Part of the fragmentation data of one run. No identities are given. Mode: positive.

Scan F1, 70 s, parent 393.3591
> mz 212.1781 abund 20.3
> mz 229.0991 abund 17.4
> mz 249.0786 abund 28.6
> mz 251.1065 abund 18.7
> mz 267.1920 abund 47.0
> mz 268.1539 abund 100.0
> mz 269.1425 abund 68.0
> mz 335.1418 abund 48.2
> mz 352.2660 abund 23.6
> mz 376.2846 abund 47.6

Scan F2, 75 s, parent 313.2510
> mz 228.1816 abund 43.9
> mz 237.1430 abund 47.4
> mz 253.1181 abund 42.9
> mz 255.9701 abund 44.7
> mz 257.2299 abund 100.0
> mz 277.1504 abund 47.1
> mz 279.2094 abund 44.0
> mz 294.0868 abund 79.8
> mz 295.2091 abund 53.1
> mz 296.2341 abund 40.2

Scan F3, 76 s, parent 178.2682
> mz 157.9296 abund 35.0
> mz 158.9552 abund 100.0
> mz 159.1958 abund 18.7
> mz 159.9153 abund 25.2
> mz 175.9285 abund 3.7

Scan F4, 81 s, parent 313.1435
> mz 109.1303 abund 43.7
> mz 137.1510 abund 60.1
> mz 176.9596 abund 48.6
> mz 230.2406 abund 38.6
> mz 231.0532 abund 42.4
> mz 231.8658 abund 64.2
> mz 242.9905 abund 71.1
> mz 249.9595 abund 41.5
> mz 295.0860 abund 100.0
> mz 297.2143 abund 90.4

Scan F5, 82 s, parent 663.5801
> mz 495.2291 abund 38.8
> mz 496.1300 abund 33.4
> mz 551.2490 abund 78.8
> mz 552.3372 abund 37.4
> mz 553.2432 abund 13.1
> mz 607.2911 abund 100.0
> mz 607.4966 abund 10.9
> mz 608.0669 abund 10.5
> mz 608.3212 abund 32.6
> mz 645.8705 abund 8.4

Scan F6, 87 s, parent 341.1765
> mz 109.1112 abund 95.2
> mz 226.2717 abund 95.2
> mz 234.1468 abund 56.0
> mz 248.0531 abund 62.6
> mz 265.2150 abund 68.5
> mz 266.1331 abund 61.9
> mz 289.2456 abund 86.6
> mz 322.1389 abund 100.0
> mz 323.1768 abund 95.2
> mz 335.1157 abund 60.3

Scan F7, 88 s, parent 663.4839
> mz 489.0227 abund 8.3
> mz 495.2219 abund 24.6
> mz 496.2896 abund 16.9
> mz 551.2485 abund 100.0
> mz 552.2115 abund 26.8
> mz 607.2579 abund 85.4
> mz 607.4377 abund 39.7
> mz 608.2759 abund 23.3
> mz 618.0217 abund 7.1
> mz 648.2277 abund 7.6

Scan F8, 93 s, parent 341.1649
> mz 123.0633 abund 49.4
> mz 225.0701 abund 54.0
> mz 254.1157 abund 33.8
> mz 255.0218 abund 44.5
> mz 265.2295 abund 100.0
> mz 267.1411 abund 45.4
> mz 297.1982 abund 50.2
> mz 321.2819 abund 39.2
> mz 322.1412 abund 55.8
> mz 323.2205 abund 42.7

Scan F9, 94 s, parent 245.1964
> mz 143.0860 abund 35.2
> mz 161.1470 abund 35.6
> mz 197.1001 abund 67.5
> mz 198.9876 abund 70.9
> mz 199.1714 abund 48.0
> mz 201.1358 abund 100.0
> mz 209.1161 abund 39.6
> mz 215.1105 abund 68.7
> mz 225.1135 abund 77.9
> mz 227.0347 abund 60.9

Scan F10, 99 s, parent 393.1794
> mz 149.0619 abund 46.0
> mz 199.0768 abund 34.0
> mz 213.1281 abund 47.1
> mz 251.1242 abund 67.2
> mz 267.1248 abund 56.4
> mz 268.1928 abund 100.0
> mz 269.1669 abund 97.8
> mz 335.1633 abund 34.6
> mz 375.2788 abund 67.2
> mz 376.2635 abund 45.0

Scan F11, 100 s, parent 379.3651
> mz 177.0540 abund 46.2
> mz 239.1641 abund 63.9
> mz 253.1243 abund 100.0
> mz 260.1726 abund 46.5
> mz 321.1469 abund 46.5
> mz 334.1254 abund 66.6
> mz 359.3170 abund 46.3
> mz 360.3567 abund 71.0
> mz 361.1533 abund 50.3
> mz 362.1044 abund 43.8

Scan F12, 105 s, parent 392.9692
> mz 148.9894 abund 35.5
> mz 267.0826 abund 16.6
> mz 268.1462 abund 100.0
> mz 269.1853 abund 45.0
> mz 279.1107 abund 15.2
> mz 297.1976 abund 11.3
> mz 373.3524 abund 11.6
> mz 376.0298 abund 16.1
> mz 376.2784 abund 14.8
> mz 377.0615 abund 15.8

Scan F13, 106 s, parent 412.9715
> mz 253.0249 abund 59.2
> mz 273.0848 abund 46.6
> mz 285.1958 abund 61.2
> mz 337.1259 abund 47.7
> mz 338.1065 abund 100.0
> mz 355.2929 abund 56.5
> mz 393.0143 abund 69.8
> mz 393.2773 abund 53.9
> mz 395.2410 abund 56.7
> mz 397.2684 abund 49.0

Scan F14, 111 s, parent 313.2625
> mz 103.0488 abund 32.1
> mz 150.9998 abund 41.9
> mz 239.2683 abund 31.1
> mz 253.8690 abund 35.4
> mz 257.2624 abund 61.7
> mz 277.0993 abund 100.0
> mz 293.2094 abund 44.4
> mz 295.0389 abund 71.9
> mz 295.2496 abund 42.6
> mz 297.0941 abund 76.5

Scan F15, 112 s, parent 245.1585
> mz 120.0831 abund 23.7
> mz 143.0375 abund 31.8
> mz 201.0505 abund 32.8
> mz 202.1155 abund 27.6
> mz 209.1853 abund 27.1
> mz 215.0483 abund 52.4
> mz 217.0862 abund 100.0
> mz 225.0434 abund 54.4
> mz 226.0710 abund 41.2
> mz 227.0043 abund 26.8

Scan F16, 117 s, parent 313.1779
> mz 190.9794 abund 39.4
> mz 221.1039 abund 37.1
> mz 227.0915 abund 31.1
> mz 239.0988 abund 36.4
> mz 248.7996 abund 42.8
> mz 257.1849 abund 53.1
> mz 285.0989 abund 62.5
> mz 293.0188 abund 58.2
> mz 295.1335 abund 100.0
> mz 297.0531 abund 42.9

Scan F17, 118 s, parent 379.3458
> mz 251.0496 abund 44.5
> mz 253.2408 abund 37.4
> mz 266.0847 abund 33.8
> mz 269.2407 abund 42.0
> mz 294.1393 abund 54.8
> mz 321.0294 abund 28.4
> mz 333.9890 abund 37.0
> mz 334.2117 abund 56.7
> mz 350.3487 abund 32.0
> mz 361.1890 abund 100.0

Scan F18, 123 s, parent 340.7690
> mz 174.0530 abund 91.1
> mz 212.0845 abund 75.0
> mz 214.9593 abund 84.1
> mz 265.1190 abund 86.0
> mz 268.2413 abund 98.3
> mz 279.3211 abund 65.4
> mz 297.1836 abund 100.0
> mz 319.6824 abund 84.7
> mz 323.1547 abund 85.3
> mz 323.9793 abund 74.0

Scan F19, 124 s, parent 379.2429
> mz 157.0597 abund 71.0
> mz 197.0477 abund 66.8
> mz 250.0984 abund 81.7
> mz 252.1449 abund 100.0
> mz 253.0981 abund 85.0
> mz 319.1950 abund 57.7
> mz 334.0690 abund 83.3
> mz 339.0362 abund 47.2
> mz 354.7674 abund 49.6
> mz 361.0647 abund 80.4

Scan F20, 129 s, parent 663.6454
> mz 496.2602 abund 15.0
> mz 551.2743 abund 79.3
> mz 552.3048 abund 29.2
> mz 552.6382 abund 10.8
> mz 607.2515 abund 100.0
> mz 607.4059 abund 18.0
> mz 608.1614 abund 15.0
> mz 608.4203 abund 10.6
> mz 628.5222 abund 11.3
> mz 636.4280 abund 10.0

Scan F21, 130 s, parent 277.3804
> mz 236.0842 abund 62.7
> mz 240.9119 abund 89.4
> mz 241.2141 abund 50.3
> mz 242.8342 abund 72.4
> mz 247.2406 abund 100.0
> mz 255.0220 abund 50.2
> mz 257.8343 abund 56.8
> mz 258.9728 abund 61.5
> mz 261.1161 abund 56.6
> mz 262.0218 abund 52.3

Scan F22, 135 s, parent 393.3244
> mz 225.0932 abund 15.0
> mz 265.0093 abund 20.9
> mz 268.1039 abund 100.0
> mz 269.1033 abund 18.4
> mz 301.1471 abund 13.8
> mz 309.1430 abund 16.9
> mz 349.1488 abund 13.6
> mz 375.2288 abund 21.5
> mz 375.4091 abund 18.4
> mz 376.2763 abund 14.1

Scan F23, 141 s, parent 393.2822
> mz 251.1411 abund 33.3
> mz 267.0674 abund 38.0
> mz 268.1678 abund 100.0
> mz 269.0779 abund 56.8
> mz 279.1407 abund 21.6
> mz 280.0580 abund 30.5
> mz 309.0105 abund 33.4
> mz 335.2250 abund 32.9
> mz 376.3513 abund 35.3
> mz 377.2354 abund 27.6

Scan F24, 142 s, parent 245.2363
> mz 120.0234 abund 24.9
> mz 184.9906 abund 54.7
> mz 186.2229 abund 85.0
> mz 187.1967 abund 32.4
> mz 199.0663 abund 21.3
> mz 201.0720 abund 50.2
> mz 203.8961 abund 23.7
> mz 215.1514 abund 100.0
> mz 217.1545 abund 43.4
> mz 227.0116 abund 33.8

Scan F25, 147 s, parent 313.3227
> mz 171.0996 abund 91.4
> mz 177.1780 abund 100.0
> mz 207.0221 abund 70.1
> mz 211.0844 abund 73.9
> mz 250.9511 abund 67.7
> mz 266.9906 abund 71.3
> mz 268.2531 abund 95.0
> mz 277.2649 abund 71.3
> mz 285.0184 abund 89.0
> mz 295.2762 abund 80.9

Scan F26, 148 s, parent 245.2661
> mz 120.0789 abund 100.0
> mz 131.0841 abund 48.9
> mz 186.1941 abund 84.5
> mz 187.1019 abund 44.7
> mz 201.0056 abund 47.8
> mz 209.1147 abund 44.7
> mz 215.1504 abund 71.3
> mz 216.0844 abund 47.3
> mz 217.0033 abund 34.7
> mz 228.9770 abund 36.1

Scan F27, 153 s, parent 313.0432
> mz 109.0802 abund 70.1
> mz 137.1162 abund 96.7
> mz 197.7720 abund 62.0
> mz 211.0843 abund 60.9
> mz 213.0354 abund 85.4
> mz 227.2340 abund 87.5
> mz 269.2092 abund 66.8
> mz 277.0439 abund 84.3
> mz 293.0941 abund 79.3
> mz 297.0343 abund 100.0

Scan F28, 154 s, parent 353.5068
> mz 261.0970 abund 46.1
> mz 267.0496 abund 28.9
> mz 285.9294 abund 41.8
> mz 307.1170 abund 27.9
> mz 329.3950 abund 50.0
> mz 334.0985 abund 100.0
> mz 335.1730 abund 38.8
> mz 336.1862 abund 33.3
> mz 337.1278 abund 34.5
> mz 340.9077 abund 26.4

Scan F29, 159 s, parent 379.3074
> mz 169.1468 abund 40.2
> mz 251.1129 abund 51.3
> mz 294.0531 abund 34.5
> mz 309.2231 abund 44.5
> mz 334.0532 abund 100.0
> mz 354.3344 abund 38.5
> mz 359.9875 abund 47.5
> mz 360.4052 abund 34.9
> mz 364.1470 abund 35.9
> mz 370.6781 abund 34.2

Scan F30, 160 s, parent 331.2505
> mz 169.0264 abund 7.0
> mz 239.9369 abund 6.2
> mz 240.8970 abund 3.8
> mz 255.1786 abund 4.4
> mz 311.1472 abund 3.6
> mz 313.2462 abund 100.0
> mz 314.0588 abund 9.6
> mz 314.3368 abund 14.6
> mz 318.0986 abund 4.3
> mz 320.7405 abund 3.9

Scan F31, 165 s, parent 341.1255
> mz 111.1106 abund 50.5
> mz 150.9281 abund 66.3
> mz 191.1467 abund 73.4
> mz 226.9673 abund 50.1
> mz 278.0253 abund 43.4
> mz 297.2095 abund 42.8
> mz 303.0461 abund 75.8
> mz 321.1225 abund 91.1
> mz 323.1383 abund 100.0
> mz 337.8747 abund 63.6

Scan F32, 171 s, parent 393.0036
> mz 149.0583 abund 55.0
> mz 209.0783 abund 12.7
> mz 251.1884 abund 15.1
> mz 267.2238 abund 26.5
> mz 268.1011 abund 100.0
> mz 268.2771 abund 16.1
> mz 269.0211 abund 21.0
> mz 355.1778 abund 21.1
> mz 373.2284 abund 12.2
> mz 375.1960 abund 22.3

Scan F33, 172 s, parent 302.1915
> mz 137.0185 abund 46.9
> mz 166.0373 abund 84.3
> mz 253.9339 abund 16.0
> mz 257.3042 abund 13.9
> mz 270.9999 abund 34.2
> mz 283.1019 abund 69.3
> mz 284.0986 abund 32.6
> mz 285.0932 abund 100.0
> mz 287.9055 abund 11.6
> mz 292.0532 abund 12.2

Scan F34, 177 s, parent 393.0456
> mz 148.9266 abund 41.8
> mz 227.0841 abund 21.7
> mz 267.1125 abund 53.8
> mz 268.1560 abund 100.0
> mz 278.7896 abund 20.3
> mz 279.0695 abund 40.5
> mz 335.3188 abund 19.8
> mz 353.0871 abund 22.3
> mz 376.2173 abund 31.6
> mz 377.1756 abund 27.4

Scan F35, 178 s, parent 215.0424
> mz 126.9922 abund 8.6
> mz 139.0708 abund 19.1
> mz 145.0526 abund 4.2
> mz 155.0438 abund 13.8
> mz 167.1160 abund 7.5
> mz 168.8986 abund 8.4
> mz 185.0842 abund 5.6
> mz 197.0666 abund 100.0
> mz 210.8027 abund 6.7
> mz 212.8342 abund 10.6

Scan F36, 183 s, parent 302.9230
> mz 181.0843 abund 7.0
> mz 195.0534 abund 8.7
> mz 227.1066 abund 6.9
> mz 249.1798 abund 9.9
> mz 268.9861 abund 7.3
> mz 272.0349 abund 11.2
> mz 280.8010 abund 10.1
> mz 283.0908 abund 51.7
> mz 284.0225 abund 32.4
> mz 285.1133 abund 100.0

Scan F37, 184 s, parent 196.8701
> mz 109.0780 abund 85.1
> mz 133.0914 abund 92.2
> mz 153.1446 abund 29.1
> mz 177.0527 abund 37.0
> mz 177.8533 abund 22.6
> mz 178.8650 abund 62.3
> mz 179.0887 abund 100.0

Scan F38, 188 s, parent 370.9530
> mz 289.0782 abund 100.0
> mz 290.0036 abund 14.9
> mz 307.0994 abund 6.1
> mz 316.9767 abund 65.8
> mz 317.2426 abund 6.3
> mz 318.0886 abund 15.5
> mz 352.0662 abund 8.8
> mz 353.0251 abund 9.4
> mz 354.0058 abund 5.4
> mz 355.0996 abund 5.9

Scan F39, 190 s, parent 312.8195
> mz 133.1532 abund 50.8
> mz 145.0456 abund 47.5
> mz 177.0419 abund 42.0
> mz 225.0509 abund 52.1
> mz 251.0509 abund 54.3
> mz 252.2009 abund 100.0
> mz 267.0653 abund 85.8
> mz 276.2103 abund 43.6
> mz 293.0278 abund 78.9
> mz 295.1478 abund 80.3

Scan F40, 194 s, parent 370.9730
> mz 147.1722 abund 18.6
> mz 277.0529 abund 17.7
> mz 283.1442 abund 24.4
> mz 289.0714 abund 100.0
> mz 316.9671 abund 88.9
> mz 325.8253 abund 17.2
> mz 351.0846 abund 21.3
> mz 353.0609 abund 36.0
> mz 353.9149 abund 28.2
> mz 355.2789 abund 26.2

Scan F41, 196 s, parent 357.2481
> mz 133.0857 abund 100.0
> mz 144.9986 abund 61.9
> mz 188.8766 abund 52.1
> mz 207.0680 abund 71.1
> mz 251.0851 abund 49.1
> mz 265.1917 abund 78.4
> mz 295.0329 abund 54.6
> mz 313.0820 abund 67.2
> mz 339.0485 abund 41.7
> mz 340.1932 abund 71.3

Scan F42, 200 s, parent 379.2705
> mz 159.1718 abund 31.9
> mz 171.1341 abund 33.1
> mz 251.1259 abund 54.5
> mz 265.1771 abund 40.9
> mz 319.8408 abund 37.7
> mz 334.1342 abund 100.0
> mz 336.9831 abund 37.2
> mz 360.1278 abund 86.9
> mz 361.2175 abund 84.8
> mz 363.3146 abund 45.3

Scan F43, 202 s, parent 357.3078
> mz 133.0819 abund 83.7
> mz 144.9886 abund 90.2
> mz 163.0369 abund 70.2
> mz 218.9596 abund 41.5
> mz 251.0688 abund 91.8
> mz 269.0927 abund 100.0
> mz 338.0627 abund 70.8
> mz 339.0856 abund 98.3
> mz 339.2462 abund 96.9
> mz 340.1996 abund 45.9

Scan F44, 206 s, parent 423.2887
> mz 172.9906 abund 43.8
> mz 261.0756 abund 39.6
> mz 313.9907 abund 40.3
> mz 361.9907 abund 43.8
> mz 364.0228 abund 39.5
> mz 368.1468 abund 39.3
> mz 379.1381 abund 53.4
> mz 405.2407 abund 42.2
> mz 406.1517 abund 100.0
> mz 407.2203 abund 52.3

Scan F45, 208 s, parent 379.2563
> mz 133.0232 abund 65.3
> mz 171.0644 abund 74.6
> mz 199.1333 abund 41.5
> mz 252.2841 abund 52.4
> mz 253.1719 abund 51.7
> mz 314.9169 abund 63.7
> mz 333.1975 abund 41.6
> mz 360.0609 abund 52.7
> mz 360.9326 abund 100.0
> mz 361.2610 abund 65.6

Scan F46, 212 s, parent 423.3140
> mz 190.0219 abund 45.6
> mz 255.1164 abund 71.1
> mz 260.9534 abund 52.5
> mz 335.1021 abund 46.3
> mz 361.0399 abund 74.7
> mz 379.1566 abund 69.0
> mz 398.2295 abund 47.2
> mz 404.1371 abund 100.0
> mz 405.1002 abund 78.2
> mz 407.0674 abund 73.3

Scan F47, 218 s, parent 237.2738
> mz 111.0214 abund 15.2
> mz 119.0560 abund 17.0
> mz 137.0443 abund 45.8
> mz 139.0265 abund 28.2
> mz 147.0135 abund 14.7
> mz 148.9597 abund 38.9
> mz 163.0265 abund 14.2
> mz 165.0059 abund 19.6
> mz 191.0130 abund 19.1
> mz 192.9561 abund 100.0

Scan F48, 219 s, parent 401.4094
> mz 133.0950 abund 100.0
> mz 145.0296 abund 49.6
> mz 177.0699 abund 30.8
> mz 188.9266 abund 31.0
> mz 195.1182 abund 26.6
> mz 207.0734 abund 29.6
> mz 251.0897 abund 32.2
> mz 295.0714 abund 30.6
> mz 357.1808 abund 45.3
> mz 383.1691 abund 32.3

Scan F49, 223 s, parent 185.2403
> mz 138.9914 abund 100.0
> mz 141.9893 abund 7.5
> mz 153.0834 abund 8.3
> mz 154.9908 abund 22.2
> mz 165.1152 abund 33.9

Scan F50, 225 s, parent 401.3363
> mz 133.0944 abund 100.0
> mz 145.0743 abund 49.5
> mz 177.0488 abund 27.9
> mz 189.0280 abund 21.1
> mz 195.0706 abund 42.6
> mz 207.1166 abund 34.9
> mz 251.1418 abund 40.5
> mz 295.1625 abund 33.3
> mz 313.1132 abund 59.1
> mz 357.1035 abund 59.4

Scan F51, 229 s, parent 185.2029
> mz 111.0806 abund 7.9
> mz 121.0838 abund 68.6
> mz 124.9592 abund 33.4
> mz 136.9546 abund 7.1
> mz 138.1155 abund 50.2
> mz 141.9796 abund 100.0
> mz 153.1780 abund 54.3
> mz 154.1157 abund 59.9

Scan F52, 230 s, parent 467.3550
> mz 281.1034 abund 40.7
> mz 379.1518 abund 27.2
> mz 405.2555 abund 33.7
> mz 423.1561 abund 59.7
> mz 424.2234 abund 32.7
> mz 447.2307 abund 75.0
> mz 448.1953 abund 100.0
> mz 449.1831 abund 55.0
> mz 450.0925 abund 26.3
> mz 465.0662 abund 23.4

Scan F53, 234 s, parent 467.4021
> mz 336.1387 abund 16.2
> mz 360.9315 abund 19.6
> mz 361.1472 abund 23.4
> mz 405.1169 abund 21.3
> mz 406.0206 abund 15.3
> mz 423.1440 abund 100.0
> mz 423.3256 abund 17.5
> mz 429.7547 abund 15.4
> mz 433.0265 abund 16.1
> mz 447.7444 abund 18.6

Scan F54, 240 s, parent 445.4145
> mz 133.1000 abund 100.0
> mz 145.0567 abund 49.0
> mz 177.0957 abund 81.0
> mz 189.0305 abund 41.1
> mz 215.0363 abund 45.4
> mz 239.0626 abund 63.9
> mz 251.1238 abund 60.4
> mz 295.1246 abund 41.8
> mz 401.1758 abund 45.3
> mz 426.2191 abund 45.7

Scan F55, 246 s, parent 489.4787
> mz 145.0907 abund 48.8
> mz 177.0840 abund 85.9
> mz 189.0394 abund 50.4
> mz 195.0562 abund 39.8
> mz 215.0857 abund 47.0
> mz 239.0890 abund 52.9
> mz 295.1181 abund 66.7
> mz 383.1396 abund 39.0
> mz 401.1638 abund 75.2
> mz 445.1948 abund 100.0

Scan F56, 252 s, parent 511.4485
> mz 259.0531 abund 22.2
> mz 323.0546 abund 32.6
> mz 376.8658 abund 27.7
> mz 452.9619 abund 24.5
> mz 467.2196 abund 100.0
> mz 468.2720 abund 21.1
> mz 477.9929 abund 20.8
> mz 485.8708 abund 19.7
> mz 493.1651 abund 32.4
> mz 495.1132 abund 20.5

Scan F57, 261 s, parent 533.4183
> mz 177.0611 abund 57.6
> mz 188.9591 abund 32.2
> mz 239.1130 abund 70.7
> mz 283.1416 abund 98.4
> mz 295.0583 abund 100.0
> mz 383.1707 abund 39.0
> mz 427.2325 abund 51.0
> mz 445.1851 abund 57.1
> mz 489.2723 abund 95.2
> mz 515.1816 abund 78.2

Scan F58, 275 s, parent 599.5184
> mz 307.0954 abund 29.0
> mz 311.0875 abund 100.0
> mz 311.1722 abund 17.6
> mz 312.1288 abund 28.7
> mz 511.2726 abund 26.6
> mz 526.7115 abund 34.1
> mz 555.2294 abund 67.6
> mz 555.8719 abund 18.2
> mz 556.1749 abund 29.0
> mz 582.9457 abund 20.5

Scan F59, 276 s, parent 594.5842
> mz 307.0308 abund 3.4
> mz 311.0900 abund 10.8
> mz 577.2223 abund 100.0
> mz 578.1990 abund 23.3
> mz 579.1635 abund 2.9

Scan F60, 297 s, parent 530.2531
> mz 291.0207 abund 38.7
> mz 415.0084 abund 77.6
> mz 453.9748 abund 33.5
> mz 455.0045 abund 73.6
> mz 472.0022 abund 31.8
> mz 479.0383 abund 53.9
> mz 494.0305 abund 77.3
> mz 512.0637 abund 53.3
> mz 513.0487 abund 100.0
> mz 514.0172 abund 38.2

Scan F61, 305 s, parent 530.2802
> mz 249.0494 abund 43.2
> mz 265.0571 abund 71.0
> mz 289.0647 abund 34.7
> mz 291.0522 abund 74.2
> mz 303.1644 abund 53.6
> mz 305.0565 abund 100.0
> mz 494.0139 abund 31.2
> mz 512.0964 abund 30.5
> mz 513.0304 abund 57.4
> mz 514.0154 abund 29.0

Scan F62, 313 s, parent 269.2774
> mz 141.0276 abund 48.7
> mz 165.0832 abund 18.8
> mz 175.0540 abund 11.2
> mz 179.0862 abund 11.3
> mz 207.0541 abund 71.0
> mz 209.0939 abund 88.1
> mz 219.0872 abund 27.5
> mz 225.1029 abund 44.2
> mz 233.0871 abund 30.0
> mz 251.0733 abund 100.0

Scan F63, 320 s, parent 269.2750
> mz 141.0656 abund 34.4
> mz 165.0985 abund 19.1
> mz 175.1201 abund 12.2
> mz 181.1013 abund 11.6
> mz 207.1012 abund 61.5
> mz 209.1081 abund 57.6
> mz 219.0707 abund 22.3
> mz 225.0873 abund 33.3
> mz 233.0876 abund 40.6
> mz 251.0695 abund 100.0

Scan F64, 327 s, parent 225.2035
> mz 113.0732 abund 22.2
> mz 137.0997 abund 18.4
> mz 147.0236 abund 16.0
> mz 165.0328 abund 44.1
> mz 179.0188 abund 31.4
> mz 181.0600 abund 31.6
> mz 183.1290 abund 15.3
> mz 193.0511 abund 16.5
> mz 205.0666 abund 67.7
> mz 207.0215 abund 100.0

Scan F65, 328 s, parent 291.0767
> mz 182.9935 abund 3.3
> mz 205.9232 abund 5.5
> mz 244.9730 abund 8.0
> mz 245.9892 abund 4.6
> mz 247.0504 abund 6.7
> mz 259.0222 abund 24.8
> mz 260.1272 abund 5.3
> mz 271.0384 abund 100.0
> mz 272.0415 abund 12.3
> mz 273.0685 abund 8.4

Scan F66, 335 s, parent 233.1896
> mz 145.1411 abund 20.1
> mz 172.0843 abund 14.8
> mz 187.1791 abund 21.3
> mz 189.0737 abund 100.0
> mz 202.9605 abund 20.1
> mz 203.2124 abund 13.9
> mz 205.0370 abund 19.5
> mz 216.0217 abund 15.0
> mz 222.0843 abund 28.5
> mz 230.9048 abund 15.2

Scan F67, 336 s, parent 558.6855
> mz 289.0803 abund 26.1
> mz 290.1476 abund 2.8
> mz 291.0479 abund 100.0
> mz 292.0691 abund 11.1
> mz 333.1237 abund 3.1

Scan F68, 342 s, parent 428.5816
> mz 178.1526 abund 8.5
> mz 237.9591 abund 7.8
> mz 383.1796 abund 10.5
> mz 392.2136 abund 12.9
> mz 409.2112 abund 17.2
> mz 410.2953 abund 100.0
> mz 411.2299 abund 35.1
> mz 412.2291 abund 23.4
> mz 413.2606 abund 24.6
> mz 424.4483 abund 8.1

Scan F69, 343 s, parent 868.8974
> mz 396.2785 abund 7.6
> mz 414.3227 abund 19.3
> mz 721.3732 abund 7.1
> mz 722.3961 abund 70.8
> mz 723.3887 abund 29.2
> mz 724.3806 abund 34.5
> mz 850.4760 abund 100.0
> mz 851.4362 abund 39.2
> mz 852.4369 abund 18.6
> mz 866.4514 abund 33.9

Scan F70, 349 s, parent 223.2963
> mz 145.0593 abund 7.0
> mz 147.0259 abund 4.4
> mz 173.0742 abund 13.0
> mz 177.0545 abund 9.4
> mz 179.0491 abund 5.8
> mz 181.0759 abund 100.0
> mz 182.1159 abund 5.5
> mz 191.0626 abund 2.5
> mz 206.0842 abund 2.9

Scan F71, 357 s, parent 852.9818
> mz 398.3048 abund 15.7
> mz 560.3020 abund 3.8
> mz 706.3870 abund 100.0
> mz 707.3956 abund 47.6
> mz 708.3622 abund 10.8

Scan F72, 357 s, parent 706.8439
> mz 380.2776 abund 2.8
> mz 381.2846 abund 2.9
> mz 398.3106 abund 30.1
> mz 399.1998 abund 3.6
> mz 560.3108 abund 100.0
> mz 561.3317 abund 33.6
> mz 562.4120 abund 5.6

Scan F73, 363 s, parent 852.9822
> mz 380.3394 abund 3.0
> mz 398.3265 abund 24.4
> mz 399.2892 abund 6.0
> mz 589.0836 abund 2.7
> mz 706.4313 abund 100.0
> mz 707.3908 abund 49.5
> mz 708.4201 abund 11.6

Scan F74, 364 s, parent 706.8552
> mz 380.3614 abund 6.7
> mz 381.3746 abund 2.4
> mz 398.3073 abund 33.9
> mz 399.3445 abund 12.4
> mz 560.3435 abund 100.0
> mz 560.8132 abund 2.1
> mz 561.3781 abund 34.4
> mz 562.3666 abund 8.3
> mz 563.3894 abund 2.2

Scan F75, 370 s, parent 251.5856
> mz 139.0699 abund 70.9
> mz 145.1330 abund 6.9
> mz 173.0564 abund 9.1
> mz 174.1074 abund 4.2
> mz 189.0777 abund 7.5
> mz 191.0512 abund 4.8
> mz 201.1123 abund 4.1
> mz 205.0880 abund 46.5
> mz 233.0977 abund 100.0
> mz 234.0899 abund 8.6

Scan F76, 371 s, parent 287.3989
> mz 191.1781 abund 10.8
> mz 198.9594 abund 5.4
> mz 227.0886 abund 7.3
> mz 243.0712 abund 100.0
> mz 249.9595 abund 6.3
> mz 268.0403 abund 5.0
> mz 268.2766 abund 6.8
> mz 269.0214 abund 5.1
> mz 269.9911 abund 6.7
> mz 273.0401 abund 6.9

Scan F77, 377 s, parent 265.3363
> mz 139.0209 abund 16.5
> mz 175.1323 abund 3.6
> mz 177.0418 abund 7.6
> mz 191.0920 abund 4.7
> mz 203.0828 abund 100.0
> mz 204.0552 abund 9.8
> mz 219.0318 abund 7.9
> mz 247.0351 abund 76.8
> mz 247.9833 abund 10.1

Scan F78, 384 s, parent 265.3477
> mz 125.0639 abund 2.9
> mz 139.0613 abund 10.5
> mz 175.0909 abund 3.8
> mz 177.0810 abund 6.0
> mz 191.0973 abund 5.2
> mz 203.0604 abund 100.0
> mz 204.0196 abund 13.8
> mz 219.0833 abund 4.0
> mz 247.0530 abund 84.2
> mz 248.0492 abund 12.1

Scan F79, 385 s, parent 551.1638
> mz 287.0748 abund 31.9
> mz 288.0790 abund 5.5
> mz 300.0218 abund 9.3
> mz 302.0800 abund 14.3
> mz 531.2313 abund 7.6
> mz 532.1855 abund 7.1
> mz 532.7529 abund 4.8
> mz 533.2051 abund 100.0
> mz 534.2010 abund 28.6
> mz 535.2063 abund 5.6

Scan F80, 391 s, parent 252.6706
> mz 139.0813 abund 25.9
> mz 141.0577 abund 26.1
> mz 181.0711 abund 20.9
> mz 205.0856 abund 38.8
> mz 207.0666 abund 15.0
> mz 209.1020 abund 76.7
> mz 219.1095 abund 16.6
> mz 233.0545 abund 100.0
> mz 234.0771 abund 19.4
> mz 235.1437 abund 20.8

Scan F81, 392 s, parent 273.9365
> mz 139.1414 abund 28.0
> mz 166.0217 abund 28.0
> mz 169.1475 abund 28.6
> mz 190.9595 abund 27.6
> mz 208.0579 abund 37.2
> mz 209.0850 abund 47.9
> mz 213.8924 abund 45.5
> mz 236.0531 abund 40.2
> mz 254.0526 abund 100.0
> mz 254.9263 abund 43.2

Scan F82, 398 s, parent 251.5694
> mz 139.0492 abund 14.6
> mz 141.0423 abund 39.0
> mz 181.0214 abund 27.4
> mz 205.0707 abund 100.0
> mz 206.0797 abund 11.6
> mz 207.0259 abund 13.8
> mz 208.0186 abund 10.6
> mz 209.0714 abund 83.6
> mz 219.0589 abund 34.5
> mz 233.0622 abund 36.0

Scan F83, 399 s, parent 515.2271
> mz 203.0948 abund 19.2
> mz 233.1395 abund 6.8
> mz 251.1013 abund 12.1
> mz 329.1339 abund 10.5
> mz 330.1444 abund 5.2
> mz 425.1366 abund 8.3
> mz 471.1941 abund 5.7
> mz 497.1491 abund 100.0
> mz 498.1224 abund 30.7
> mz 499.0724 abund 7.7

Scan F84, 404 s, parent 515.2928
> mz 203.0169 abund 10.9
> mz 329.1025 abund 6.2
> mz 387.1732 abund 11.4
> mz 453.1632 abund 5.7
> mz 470.1940 abund 5.9
> mz 471.1726 abund 7.4
> mz 479.1502 abund 9.3
> mz 497.1655 abund 100.0
> mz 498.1388 abund 27.2
> mz 499.1205 abund 8.6

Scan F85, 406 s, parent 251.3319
> mz 139.0751 abund 16.5
> mz 141.0256 abund 18.1
> mz 181.0612 abund 12.8
> mz 205.0687 abund 43.3
> mz 207.0562 abund 14.9
> mz 209.0932 abund 42.1
> mz 219.0405 abund 15.0
> mz 231.0594 abund 55.0
> mz 232.0555 abund 11.3
> mz 233.0739 abund 100.0

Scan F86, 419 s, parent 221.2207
> mz 123.1332 abund 7.1
> mz 137.1234 abund 7.8
> mz 147.1541 abund 21.9
> mz 161.1349 abund 4.5
> mz 165.0827 abund 100.0
> mz 166.0768 abund 2.7
> mz 175.0797 abund 61.5
> mz 183.0607 abund 85.3
> mz 183.8534 abund 5.0
> mz 203.0698 abund 57.6

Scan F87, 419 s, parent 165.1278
> mz 137.1465 abund 73.9
> mz 144.1467 abund 100.0

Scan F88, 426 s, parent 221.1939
> mz 123.0844 abund 9.7
> mz 137.0848 abund 8.8
> mz 147.1174 abund 33.0
> mz 161.0814 abund 10.7
> mz 165.0663 abund 100.0
> mz 175.0461 abund 67.2
> mz 177.0378 abund 10.2
> mz 183.0651 abund 91.8
> mz 193.1793 abund 7.0
> mz 203.0735 abund 52.4

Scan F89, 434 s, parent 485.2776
> mz 203.0604 abund 81.5
> mz 221.0578 abund 40.0
> mz 265.0707 abund 86.4
> mz 439.1950 abund 41.3
> mz 440.1495 abund 15.1
> mz 441.1744 abund 15.4
> mz 465.2453 abund 14.2
> mz 467.1923 abund 62.5
> mz 468.1428 abund 20.1
> mz 469.1360 abund 100.0

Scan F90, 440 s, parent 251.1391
> mz 139.0469 abund 19.5
> mz 141.0405 abund 100.0
> mz 175.0945 abund 31.2
> mz 177.0030 abund 45.2
> mz 181.0497 abund 81.9
> mz 189.0562 abund 15.8
> mz 205.1608 abund 30.7
> mz 207.0530 abund 20.1
> mz 219.1386 abund 30.1
> mz 233.0386 abund 28.8

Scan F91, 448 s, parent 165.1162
> mz 101.1133 abund 100.0
> mz 106.9557 abund 34.6
> mz 134.9658 abund 67.1

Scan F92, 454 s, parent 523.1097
> mz 223.0859 abund 29.1
> mz 271.0575 abund 33.1
> mz 273.0803 abund 100.0
> mz 287.0804 abund 29.2
> mz 423.2607 abund 33.7
> mz 441.2654 abund 24.2
> mz 485.2126 abund 27.9
> mz 503.1749 abund 61.8
> mz 505.1566 abund 50.4
> mz 506.1428 abund 27.6

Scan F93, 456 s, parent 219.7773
> mz 117.0147 abund 38.0
> mz 125.0136 abund 100.0
> mz 145.0784 abund 37.2
> mz 147.0856 abund 29.3
> mz 163.0731 abund 92.5
> mz 165.0323 abund 43.9
> mz 173.1457 abund 96.9
> mz 175.0249 abund 25.3
> mz 180.9594 abund 29.2
> mz 201.0306 abund 80.7

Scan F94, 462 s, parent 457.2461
> mz 173.0156 abund 18.5
> mz 235.0944 abund 15.0
> mz 403.2083 abund 23.4
> mz 409.2484 abund 20.9
> mz 411.2057 abund 18.8
> mz 421.2198 abund 63.0
> mz 437.2099 abund 58.1
> mz 438.1813 abund 37.1
> mz 439.1803 abund 100.0
> mz 440.1512 abund 15.7

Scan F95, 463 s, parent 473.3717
> mz 207.1301 abund 30.5
> mz 275.1166 abund 9.6
> mz 327.1457 abund 28.2
> mz 429.1511 abund 51.0
> mz 430.1672 abund 13.8
> mz 437.1949 abund 31.5
> mz 454.2123 abund 30.3
> mz 455.2016 abund 100.0
> mz 456.1992 abund 24.2
> mz 457.2177 abund 15.5

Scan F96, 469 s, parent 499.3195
> mz 235.1168 abund 100.0
> mz 236.1279 abund 15.6
> mz 265.1234 abund 9.5
> mz 275.1332 abund 7.5
> mz 453.1563 abund 6.9
> mz 455.2164 abund 12.0
> mz 463.1701 abund 8.9
> mz 481.1644 abund 81.2
> mz 482.1838 abund 20.3
> mz 483.1275 abund 6.9

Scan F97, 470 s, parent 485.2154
> mz 203.0908 abund 24.1
> mz 221.0506 abund 19.7
> mz 235.0999 abund 26.9
> mz 251.1209 abund 10.4
> mz 265.0634 abund 56.3
> mz 439.2520 abund 11.8
> mz 465.1553 abund 10.2
> mz 466.1929 abund 9.8
> mz 467.1680 abund 100.0
> mz 468.1500 abund 17.7

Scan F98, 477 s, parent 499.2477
> mz 203.0986 abund 10.7
> mz 235.1203 abund 100.0
> mz 236.1274 abund 15.0
> mz 247.0969 abund 7.8
> mz 265.0902 abund 8.7
> mz 453.2081 abund 18.7
> mz 455.1740 abund 9.6
> mz 479.2011 abund 9.0
> mz 481.1535 abund 44.9
> mz 482.1428 abund 18.0

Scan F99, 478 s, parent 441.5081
> mz 221.0968 abund 13.8
> mz 387.1732 abund 27.7
> mz 395.2287 abund 18.8
> mz 405.2318 abund 57.4
> mz 406.1996 abund 18.4
> mz 407.1417 abund 18.7
> mz 422.2443 abund 32.3
> mz 423.2407 abund 100.0
> mz 424.2571 abund 21.1
> mz 425.2639 abund 37.9

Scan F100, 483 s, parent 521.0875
> mz 251.1237 abund 15.5
> mz 257.0985 abund 27.3
> mz 269.0836 abund 16.4
> mz 287.0536 abund 100.0
> mz 288.0413 abund 8.3
> mz 433.1371 abund 5.4
> mz 477.1446 abund 39.8
> mz 478.2290 abund 11.6
> mz 479.1943 abund 7.9
> mz 503.1977 abund 4.5

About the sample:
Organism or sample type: Fungi
Instrument: amaZon X
Preparation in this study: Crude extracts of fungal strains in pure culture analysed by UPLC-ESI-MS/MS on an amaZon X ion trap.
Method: UPLC-ESI-MS/MS, amaZon X
Material: crude extract of pure fungal culture
Setting: root endosphere isolate
Study: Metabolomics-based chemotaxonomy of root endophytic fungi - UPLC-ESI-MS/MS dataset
